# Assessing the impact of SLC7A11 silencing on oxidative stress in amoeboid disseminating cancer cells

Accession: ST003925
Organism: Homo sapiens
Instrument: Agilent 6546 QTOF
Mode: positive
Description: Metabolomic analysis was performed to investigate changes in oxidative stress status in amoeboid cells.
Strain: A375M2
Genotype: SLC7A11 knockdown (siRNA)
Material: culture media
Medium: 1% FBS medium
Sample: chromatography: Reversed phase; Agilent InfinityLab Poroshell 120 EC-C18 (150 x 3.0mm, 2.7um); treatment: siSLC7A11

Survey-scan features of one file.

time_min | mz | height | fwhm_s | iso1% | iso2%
3.58 | 102.054 | 6.8e3 | 8 | - | -
3.60 | 160.132 | 4.0e4 | 5 | - | -
3.60 | 286.174 | 3.9e4 | 14 | 18 | -
3.60 | 170.117 | 3.6e4 | 4 | 14 | -
3.60 | 136.075 | 2.6e4 | 5 | - | -
3.60 | 156.076 | 2.3e4 | 5 | - | -
3.60 | 127.122 | 2.0e4 | 5 | - | -
3.60 | 100.075 | 1.9e4 | 6 | - | -
3.60 | 155.081 | 1.9e4 | 6 | 14 | -
3.60 | 244.164 | 1.9e4 | 5 | - | -
3.60 | 139.097 | 1.8e4 | 5 | - | -
3.60 | 229.117 | 1.7e4 | 5 | - | -
3.60 | 150.076 | 1.6e4 | 5 | - | -
3.60 | 128.070 | 1.6e4 | 5 | - | -
3.60 | 277.114 | 1.3e4 | 6 | - | -
3.60 | 154.085 | 1.3e4 | 5 | - | -
3.60 | 776.325 | 1.3e4 | 4 | - | -
3.60 | 171.075 | 1.3e4 | 5 | - | -
3.60 | 938.376 | 1.3e4 | 4 | - | -
3.60 | 197.127 | 1.2e4 | 8 | - | -
3.60 | 374.141 | 1.1e4 | 6 | - | -
3.60 | 125.070 | 1.1e4 | 4 | - | -
3.60 | 450.206 | 1.0e4 | 4 | - | -
3.60 | 237.133 | 9.9e3 | 5 | - | -
3.60 | 371.227 | 9.3e3 | 5 | - | -
3.60 | 173.128 | 9.2e3 | 4 | - | -
3.60 | 249.119 | 8.7e3 | 6 | - | -
3.60 | 153.101 | 8.5e3 | 5 | - | -
3.60 | 713.309 | 8.3e3 | 5 | - | -
3.60 | 313.221 | 7.6e3 | 5 | - | -
3.60 | 612.259 | 7.6e3 | 4 | - | -
3.60 | 115.086 | 7.2e3 | 7 | - | -
3.60 | 101.059 | 6.3e3 | 5 | - | -
3.60 | 288.201 | 6.2e3 | 5 | - | -
3.60 | 228.096 | 6.1e3 | 4 | - | -
3.60 | 197.089 | 6.0e3 | 4 | - | -
3.61 | 352.159 | 4.4e4 | 5 | 20 | -
3.61 | 158.117 | 4.0e4 | 6 | 11 | -
3.61 | 581.257 | 3.7e4 | 6 | 27 | 6
3.61 | 143.081 | 3.6e4 | 6 | 7 | -
3.61 | 254.148 | 3.2e4 | 6 | - | -
3.61 | 112.075 | 3.0e4 | 7 | - | -
3.61 | 235.117 | 2.9e4 | 5 | 14 | -
3.61 | 565.290 | 2.8e4 | 5 | 31 | 10
3.61 | 102.091 | 2.3e4 | 7 | - | -
3.61 | 150.054 | 2.0e4 | 6 | - | -
3.61 | 147.112 | 1.9e4 | 14 | - | -
3.61 | 227.138 | 1.9e4 | 7 | - | -
3.61 | 434.210 | 1.6e4 | 5 | - | -
3.61 | 852.409 | 1.6e4 | 5 | - | -
3.61 | 153.065 | 1.6e4 | 6 | - | -
3.61 | 237.122 | 1.5e4 | 6 | - | -
3.61 | 145.049 | 1.5e4 | 7 | - | -
3.61 | 280.125 | 1.4e4 | 12 | - | -
3.61 | 543.311 | 1.3e4 | 4 | 45 | -
3.61 | 304.185 | 1.3e4 | 7 | 19 | -
3.61 | 126.065 | 1.3e4 | 6 | - | -
3.61 | 167.117 | 1.3e4 | 6 | - | -
3.61 | 211.142 | 1.3e4 | 9 | - | -
3.61 | 122.059 | 1.2e4 | 6 | - | -
3.61 | 138.090 | 1.1e4 | 6 | - | -
3.61 | 113.059 | 8.8e3 | 6 | - | -
3.61 | 240.133 | 8.3e3 | 6 | - | -
3.61 | 171.112 | 7.5e3 | 4 | - | -
3.61 | 129.102 | 7.3e3 | 7 | - | -
3.61 | 213.122 | 6.8e3 | 6 | - | -
3.61 | 111.091 | 6.2e3 | 5 | - | -
3.61 | 366.175 | 6.2e3 | 5 | - | -
3.61 | 370.152 | 6.1e3 | 5 | - | -
3.63 | 587.274 | 4.5e4 | 6 | 34 | 8
3.63 | 241.117 | 3.5e4 | 13 | 14 | -
3.63 | 310.107 | 3.0e4 | 9 | 14 | 9
3.63 | 199.070 | 2.7e4 | 7 | - | -
3.63 | 880.406 | 2.3e4 | 6 | 60 | 13
3.63 | 110.096 | 1.8e4 | 7 | - | -
3.63 | 156.101 | 1.6e4 | 7 | - | -
3.63 | 236.138 | 1.0e4 | 6 | - | -
3.63 | 874.391 | 9.4e3 | 6 | 49 | -
3.63 | 155.117 | 9.2e3 | 8 | - | -
3.63 | 858.422 | 8.4e3 | 6 | 44 | -
3.65 | 902.390 | 2.1e4 | 6 | 38 | 17
3.65 | 603.239 | 1.5e4 | 9 | 38 | -
3.66 | 667.214 | 1.4e4 | 10 | 33 | 36
3.66 | 142.085 | 1.1e4 | 11 | - | -
3.66 | 202.179 | 9.7e3 | 6 | - | -
3.66 | 490.167 | 8.2e3 | 10 | 29 | -
3.66 | 725.173 | 7.1e3 | 9 | 37 | 78
3.68 | 204.133 | 3.8e4 | 10 | 12 | -
3.68 | 332.096 | 1.7e4 | 14 | 17 | -
3.68 | 529.127 | 8.2e3 | 8 | 31 | -
3.68 | 661.197 | 7.0e3 | 11 | - | -
3.68 | 191.075 | 6.1e3 | 14 | - | -
3.70 | 267.143 | 1.4e4 | 10 | 17 | -
3.70 | 100.021 | 1.0e4 | 7 | - | -
3.70 | 146.026 | 1.0e4 | 6 | - | -
3.70 | 551.110 | 9.7e3 | 9 | 30 | -
3.70 | 494.107 | 7.7e3 | 10 | - | -
3.70 | 398.121 | 6.4e3 | 12 | - | -
3.71 | 262.127 | 1.8e4 | 11 | - | -
3.71 | 302.107 | 1.2e4 | 16 | - | -
3.71 | 200.973 | 1.1e4 | 7 | - | -
3.71 | 235.993 | 6.8e3 | 10 | - | -
3.73 | 257.977 | 1.7e4 | 8 | 16 | -
3.73 | 374.081 | 1.2e4 | 12 | - | -
3.73 | 235.995 | 6.3e3 | 9 | - | -
3.75 | 449.166 | 1.8e4 | 12 | 20 | -
3.75 | 239.104 | 1.5e4 | 19 | 15 | 9
3.75 | 245.148 | 1.2e4 | 13 | - | -
3.75 | 123.067 | 8.3e3 | 12 | - | -
3.75 | 510.256 | 7.1e3 | 9 | - | -
3.75 | 433.188 | 6.2e3 | 13 | - | -
3.76 | 300.190 | 4.7e4 | 10 | 17 | -
3.76 | 241.153 | 9.1e3 | 10 | - | -
3.76 | 420.103 | 8.0e3 | 13 | - | -
3.76 | 302.119 | 7.3e3 | 9 | - | -
3.76 | 507.124 | 6.1e3 | 13 | - | -
3.78 | 170.080 | 2.4e4 | 9 | 13 | -
3.78 | 106.064 | 1.7e4 | 8 | - | -
3.78 | 427.184 | 1.5e4 | 14 | - | -
3.80 | 242.984 | 8.3e3 | 11 | - | -
3.80 | 484.124 | 6.6e3 | 9 | - | -
3.81 | 156.032 | 3.4e4 | 19 | 9 | -
3.81 | 190.991 | 7.0e3 | 15 | - | -
3.83 | 132.986 | 3.5e4 | 12 | - | -
3.83 | 300.165 | 2.9e4 | 10 | 19 | -
3.83 | 266.029 | 2.1e4 | 11 | - | -
3.83 | 376.027 | 1.4e4 | 10 | - | -
3.83 | 244.048 | 1.1e4 | 11 | - | -
3.83 | 389.112 | 7.1e3 | 11 | - | -
3.85 | 219.025 | 2.7e4 | 12 | 14 | 11
3.85 | 212.973 | 2.4e4 | 12 | 9 | -
3.85 | 405.090 | 1.7e4 | 11 | 20 | -
3.85 | 175.118 | 1.1e4 | 18 | - | -
3.85 | 191.039 | 9.8e3 | 25 | - | -
3.85 | 205.067 | 8.1e3 | 12 | - | -
3.85 | 242.915 | 6.8e3 | 18 | - | -
3.86 | 383.113 | 2.7e4 | 13 | 18 | -
3.86 | 279.115 | 1.5e4 | 13 | 26 | 17
3.86 | 302.052 | 8.2e3 | 10 | - | -
3.86 | 320.129 | 7.9e3 | 11 | - | -
3.86 | 142.017 | 7.8e3 | 17 | - | -
3.86 | 156.040 | 6.9e3 | 14 | - | -
3.86 | 339.988 | 6.7e3 | 17 | - | -
3.86 | 324.034 | 6.6e3 | 12 | - | -
3.88 | 434.152 | 2.2e4 | 8 | 19 | -
3.88 | 390.189 | 1.7e4 | 7 | 36 | -
3.88 | 257.133 | 1.7e4 | 14 | - | -
3.88 | 140.067 | 1.6e4 | 12 | - | -
3.88 | 412.170 | 1.1e4 | 8 | 37 | -
3.88 | 261.087 | 8.2e3 | 9 | - | -
3.88 | 276.074 | 7.4e3 | 19 | - | -
3.88 | 492.111 | 7.1e3 | 8 | 35 | -
3.88 | 485.075 | 7.1e3 | 7 | 27 | -
3.88 | 346.016 | 6.6e3 | 13 | 26 | -
3.90 | 295.092 | 4.6e4 | 13 | 13 | -
3.90 | 418.175 | 1.5e4 | 8 | 29 | 12
3.90 | 353.050 | 1.3e4 | 10 | 26 | 36
3.90 | 485.079 | 6.8e3 | 11 | 28 | -
3.91 | 216.053 | 1.2e4 | 19 | - | -
3.91 | 202.037 | 8.5e3 | 11 | - | -
3.93 | 238.035 | 6.1e3 | 17 | - | -
4.03 | 376.026 | 6.8e3 | 8 | - | -
4.05 | 132.986 | 4.2e4 | 10 | 4 | -
4.05 | 158.995 | 9.5e3 | 16 | - | -
4.05 | 420.103 | 7.1e3 | 12 | - | -
4.11 | 236.898 | 6.6e3 | 12 | - | -
4.11 | 144.980 | 6.4e3 | 16 | - | -
4.13 | 669.290 | 2.2e4 | 7 | 31 | -
4.13 | 600.279 | 1.4e4 | 10 | 33 | -
4.13 | 614.296 | 1.1e4 | 8 | 40 | -
4.13 | 582.269 | 1.1e4 | 6 | 32 | -
4.13 | 214.917 | 1.0e4 | 14 | - | -
4.13 | 126.127 | 7.4e3 | 9 | - | -
4.15 | 711.311 | 6.5e3 | 6 | 46 | -
4.15 | 196.906 | 6.2e3 | 15 | - | -
4.16 | 317.126 | 3.3e4 | 8 | 16 | -
4.16 | 310.106 | 2.3e4 | 6 | - | -
4.16 | 609.256 | 1.7e4 | 3 | 35 | -
4.16 | 332.096 | 1.1e4 | 7 | - | -
4.16 | 603.239 | 1.0e4 | 4 | - | -
4.16 | 218.938 | 8.5e3 | 15 | - | -
4.16 | 896.371 | 7.0e3 | 3 | - | -
4.18 | 110.975 | 1.9e4 | 5 | - | -
4.18 | 581.256 | 1.4e4 | 6 | - | -
4.18 | 587.274 | 1.3e4 | 4 | - | -
4.18 | 100.990 | 1.3e4 | 6 | - | -
4.18 | 280.125 | 1.2e4 | 5 | - | -
4.18 | 308.156 | 1.1e4 | 4 | - | -
4.18 | 219.016 | 1.0e4 | 5 | - | -
4.18 | 427.183 | 8.5e3 | 3 | - | -
4.18 | 101.070 | 7.6e3 | 5 | - | -
4.18 | 426.118 | 7.0e3 | 12 | - | -
4.20 | 235.117 | 4.4e4 | 5 | 16 | 12
4.20 | 502.131 | 3.9e4 | 5 | 27 | -
4.20 | 254.148 | 3.2e4 | 5 | - | -
4.20 | 118.086 | 2.9e4 | 5 | - | -
4.20 | 199.106 | 2.1e4 | 5 | - | -
4.20 | 524.114 | 1.9e4 | 4 | - | -
4.20 | 530.130 | 1.9e4 | 5 | - | -
4.20 | 199.070 | 1.8e4 | 5 | - | -
4.20 | 147.112 | 1.7e4 | 5 | - | -
4.20 | 112.075 | 1.4e4 | 4 | - | -
4.20 | 738.121 | 1.3e4 | 4 | - | -
4.20 | 227.137 | 1.3e4 | 5 | - | -
4.20 | 102.091 | 1.2e4 | 5 | - | -
4.20 | 565.290 | 1.2e4 | 4 | - | -
4.20 | 110.095 | 1.2e4 | 5 | - | -
4.20 | 773.282 | 1.2e4 | 4 | 38 | -
4.20 | 352.159 | 1.2e4 | 4 | - | -
4.20 | 204.121 | 1.0e4 | 5 | - | -
4.20 | 262.126 | 9.4e3 | 6 | - | -
4.20 | 188.004 | 9.4e3 | 3 | - | -
4.20 | 303.104 | 9.1e3 | 7 | - | -
4.20 | 158.116 | 8.6e3 | 5 | - | -
4.20 | 167.117 | 8.4e3 | 5 | - | -
4.20 | 136.074 | 8.2e3 | 6 | - | -
4.20 | 211.142 | 8.0e3 | 6 | - | -
4.20 | 744.139 | 7.9e3 | 7 | 44 | -
4.20 | 1009.272 | 7.7e3 | 4 | - | -
4.20 | 156.101 | 7.5e3 | 5 | - | -
4.20 | 434.211 | 7.2e3 | 5 | - | -
4.20 | 129.101 | 6.7e3 | 6 | - | -
4.20 | 139.001 | 6.5e3 | 5 | - | -
4.20 | 166.071 | 6.4e3 | 5 | - | -
4.20 | 138.090 | 6.0e3 | 4 | - | -
4.21 | 105.044 | 3.4e4 | 7 | - | -
4.21 | 722.155 | 2.6e4 | 5 | 38 | -
4.21 | 694.156 | 1.9e4 | 5 | 27 | -
4.21 | 779.298 | 1.7e4 | 4 | 39 | -
4.21 | 153.081 | 1.6e4 | 9 | - | -
4.21 | 993.306 | 1.6e4 | 4 | 61 | -
4.21 | 716.138 | 1.5e4 | 5 | 39 | -
4.21 | 543.310 | 1.5e4 | 4 | - | -
4.21 | 936.162 | 1.4e4 | 6 | 30 | -
4.21 | 380.030 | 1.2e4 | 6 | - | -
4.21 | 486.154 | 1.2e4 | 6 | 41 | -
4.21 | 930.147 | 1.2e4 | 5 | - | -
4.21 | 971.323 | 1.2e4 | 4 | - | -
4.21 | 1207.312 | 1.2e4 | 4 | - | -
4.21 | 314.082 | 1.1e4 | 8 | - | -
4.21 | 908.164 | 1.1e4 | 4 | - | -
4.21 | 274.090 | 9.8e3 | 4 | - | -
4.21 | 987.290 | 9.8e3 | 4 | - | -
4.21 | 952.127 | 7.9e3 | 5 | - | -
4.21 | 106.028 | 7.4e3 | 4 | - | -
4.21 | 1223.279 | 7.4e3 | 4 | - | -
4.21 | 700.168 | 7.3e3 | 5 | - | -
4.23 | 122.059 | 2.2e4 | 8 | - | -
4.23 | 914.180 | 1.6e4 | 5 | 37 | -
4.23 | 105.000 | 1.5e4 | 5 | - | -
4.23 | 169.096 | 1.1e4 | 9 | - | -
4.23 | 252.970 | 9.8e3 | 6 | - | -
4.23 | 294.099 | 8.0e3 | 5 | - | -
4.23 | 1150.168 | 7.8e3 | 4 | 53 | -
4.23 | 1144.154 | 7.1e3 | 4 | - | -
4.23 | 363.091 | 6.1e3 | 5 | - | -
4.25 | 444.987 | 4.6e4 | 6 | 15 | -
4.25 | 107.072 | 3.2e4 | 7 | - | -
4.25 | 229.153 | 3.0e4 | 7 | 12 | -
4.25 | 637.013 | 2.7e4 | 5 | 18 | -
4.25 | 658.995 | 2.4e4 | 6 | - | -
4.25 | 137.046 | 2.4e4 | 7 | - | -
4.25 | 665.011 | 2.3e4 | 5 | 27 | -
4.25 | 615.031 | 2.0e4 | 5 | 23 | -
4.25 | 472.986 | 1.9e4 | 6 | 18 | -
4.25 | 873.002 | 1.7e4 | 5 | - | -
4.25 | 407.028 | 1.7e4 | 4 | - | -
4.25 | 643.027 | 1.6e4 | 5 | - | -
4.25 | 851.020 | 1.5e4 | 5 | - | -
4.25 | 108.043 | 1.4e4 | 7 | - | -
4.25 | 202.179 | 1.3e4 | 5 | - | -
4.25 | 879.016 | 1.3e4 | 4 | 25 | -
4.25 | 857.034 | 1.1e4 | 5 | - | -
4.25 | 111.007 | 1.1e4 | 6 | - | -
4.25 | 466.972 | 1.0e4 | 7 | - | -
4.25 | 680.977 | 1.0e4 | 6 | - | -
4.25 | 230.980 | 9.8e3 | 6 | - | -
4.25 | 109.051 | 8.6e3 | 6 | - | -
4.25 | 572.055 | 8.1e3 | 4 | - | -
4.25 | 124.990 | 7.8e3 | 10 | - | -
4.25 | 346.990 | 7.3e3 | 7 | - | -
4.25 | 1108.990 | 6.1e3 | 4 | - | -
4.26 | 204.133 | 4.5e4 | 8 | 11 | -
4.26 | 552.047 | 2.2e4 | 4 | - | -
4.26 | 258.978 | 2.1e4 | 9 | - | -
4.26 | 245.148 | 1.8e4 | 9 | - | -
4.26 | 154.968 | 1.6e4 | 9 | - | -
4.26 | 429.010 | 1.6e4 | 6 | - | -
4.26 | 284.006 | 1.3e4 | 5 | - | -
4.26 | 110.034 | 1.2e4 | 4 | - | -
4.26 | 153.040 | 9.9e3 | 5 | - | -
4.26 | 158.127 | 9.6e3 | 7 | - | -
4.26 | 686.993 | 8.9e3 | 6 | - | -
4.26 | 894.983 | 8.6e3 | 5 | - | -
4.26 | 1093.022 | 6.8e3 | 4 | - | -
4.26 | 866.988 | 6.6e3 | 4 | - | -
4.26 | 406.942 | 6.2e3 | 4 | - | -
4.28 | 360.021 | 4.7e4 | 4 | - | -
4.28 | 241.152 | 3.0e4 | 14 | 14 | -
4.28 | 473.086 | 2.6e4 | 4 | - | -
4.28 | 344.044 | 2.6e4 | 4 | - | -
4.28 | 536.153 | 2.3e4 | 4 | 24 | -
4.28 | 304.184 | 1.5e4 | 10 | 24 | -
4.28 | 153.101 | 1.2e4 | 16 | - | -
4.28 | 256.011 | 9.7e3 | 7 | - | -
4.28 | 254.185 | 8.6e3 | 5 | - | -
4.28 | 431.058 | 8.5e3 | 5 | - | -
4.28 | 750.161 | 8.4e3 | 4 | - | -
4.28 | 514.161 | 8.0e3 | 5 | - | -
4.28 | 618.105 | 7.9e3 | 4 | - | -
4.28 | 413.048 | 7.9e3 | 4 | - | -
4.28 | 446.088 | 7.7e3 | 4 | - | -
4.28 | 317.045 | 6.7e3 | 4 | - | -
4.28 | 313.148 | 6.2e3 | 6 | - | -
4.30 | 112.086 | 1.5e4 | 11 | - | -
4.30 | 382.003 | 1.3e4 | 5 | - | -
4.30 | 511.045 | 1.2e4 | 4 | - | -
4.30 | 552.119 | 1.0e4 | 4 | - | -
4.30 | 558.134 | 9.6e3 | 7 | - | -
4.30 | 387.069 | 6.7e3 | 13 | - | -
4.30 | 835.309 | 6.5e3 | 4 | 50 | -
4.31 | 621.303 | 3.5e4 | 6 | 29 | -
4.31 | 174.110 | 3.4e4 | 11 | - | -
4.31 | 116.070 | 3.2e4 | 12 | - | -
4.31 | 213.122 | 3.0e4 | 11 | 14 | -
4.31 | 224.101 | 2.6e4 | 11 | 16 | -
4.31 | 254.159 | 2.2e4 | 11 | 15 | -
4.31 | 196.124 | 2.0e4 | 11 | - | -
4.31 | 304.136 | 1.7e4 | 10 | 26 | -
4.31 | 300.412 | 1.2e4 | 9 | - | -
4.31 | 300.496 | 8.6e3 | 10 | - | -
4.31 | 115.086 | 8.5e3 | 11 | - | -
4.31 | 223.106 | 8.2e3 | 10 | - | -
4.31 | 262.114 | 7.6e3 | 10 | - | -
4.31 | 263.098 | 7.6e3 | 9 | - | -
4.31 | 451.176 | 7.4e3 | 7 | - | -
4.31 | 898.477 | 7.3e3 | 6 | 47 | -
4.31 | 540.144 | 6.4e3 | 7 | - | -
4.31 | 303.041 | 6.3e3 | 9 | - | -
4.33 | 448.061 | 3.9e4 | 8 | 17 | -
4.33 | 269.042 | 3.6e4 | 8 | 11 | -
4.33 | 152.031 | 3.4e4 | 9 | - | -
4.33 | 167.080 | 2.6e4 | 12 | 14 | -
4.33 | 142.085 | 2.6e4 | 11 | - | -
4.33 | 467.153 | 2.1e4 | 8 | 30 | -
4.33 | 281.060 | 2.1e4 | 10 | 26 | 16
4.33 | 282.154 | 2.0e4 | 9 | - | -
4.33 | 114.102 | 1.9e4 | 11 | - | -
4.33 | 235.054 | 1.5e4 | 10 | 23 | -
4.33 | 110.059 | 1.5e4 | 12 | - | -
4.33 | 300.435 | 1.4e4 | 8 | - | -
4.33 | 459.011 | 1.2e4 | 9 | - | -
4.33 | 643.284 | 1.0e4 | 6 | - | -
4.33 | 300.455 | 9.9e3 | 10 | - | -
4.33 | 300.474 | 9.4e3 | 10 | 32 | -
4.33 | 253.065 | 8.8e3 | 8 | - | -
4.33 | 305.120 | 7.7e3 | 11 | - | -
4.33 | 338.118 | 6.7e3 | 12 | - | -
4.33 | 769.199 | 6.2e3 | 9 | - | -
4.35 | 319.019 | 3.3e4 | 9 | 16 | -
4.35 | 251.032 | 2.7e4 | 9 | 12 | -
4.35 | 470.043 | 1.9e4 | 8 | 28 | -
4.35 | 169.132 | 1.8e4 | 12 | - | -
4.35 | 189.050 | 1.7e4 | 9 | 23 | 19
4.35 | 240.133 | 1.4e4 | 10 | - | -
4.35 | 273.050 | 1.3e4 | 10 | - | -
4.35 | 239.148 | 1.2e4 | 11 | - | -
4.35 | 313.009 | 1.2e4 | 9 | - | -
4.35 | 442.051 | 1.1e4 | 8 | - | -
4.35 | 489.135 | 1.1e4 | 6 | - | -
4.35 | 495.151 | 1.1e4 | 7 | - | -
4.35 | 432.083 | 1.1e4 | 9 | 47 | -
4.35 | 301.029 | 7.3e3 | 8 | - | -
4.35 | 464.027 | 7.1e3 | 8 | - | -
4.35 | 618.174 | 7.0e3 | 7 | - | -
4.35 | 267.004 | 6.2e3 | 9 | - | -
4.35 | 599.082 | 6.1e3 | 7 | - | -
4.35 | 454.066 | 6.0e3 | 8 | - | -
4.36 | 539.143 | 1.6e4 | 8 | - | -
4.36 | 476.060 | 1.6e4 | 9 | 35 | -
4.36 | 295.031 | 1.2e4 | 10 | - | -
4.36 | 418.056 | 1.0e4 | 7 | - | -
4.36 | 621.065 | 9.9e3 | 8 | 49 | -
4.36 | 106.013 | 7.2e3 | 13 | - | -
4.36 | 100.075 | 7.0e3 | 15 | - | -
4.36 | 213.543 | 6.9e3 | 6 | - | -
4.36 | 300.539 | 6.8e3 | 8 | 41 | -
4.36 | 328.067 | 6.2e3 | 9 | - | -
4.38 | 325.036 | 3.2e4 | 9 | 13 | -
4.38 | 251.068 | 2.2e4 | 10 | - | -
4.38 | 327.065 | 1.7e4 | 11 | - | -
4.38 | 124.023 | 1.1e4 | 14 | - | -
4.38 | 519.086 | 8.2e3 | 10 | 48 | -
4.38 | 472.999 | 7.9e3 | 10 | - | -
4.40 | 173.091 | 3.9e4 | 8 | 9 | -
4.40 | 384.046 | 1.2e4 | 7 | - | -
4.40 | 343.042 | 1.0e4 | 13 | - | -
4.40 | 519.095 | 9.3e3 | 8 | - | -
4.40 | 535.062 | 8.5e3 | 9 | - | -
4.40 | 627.083 | 7.0e3 | 9 | 55 | -
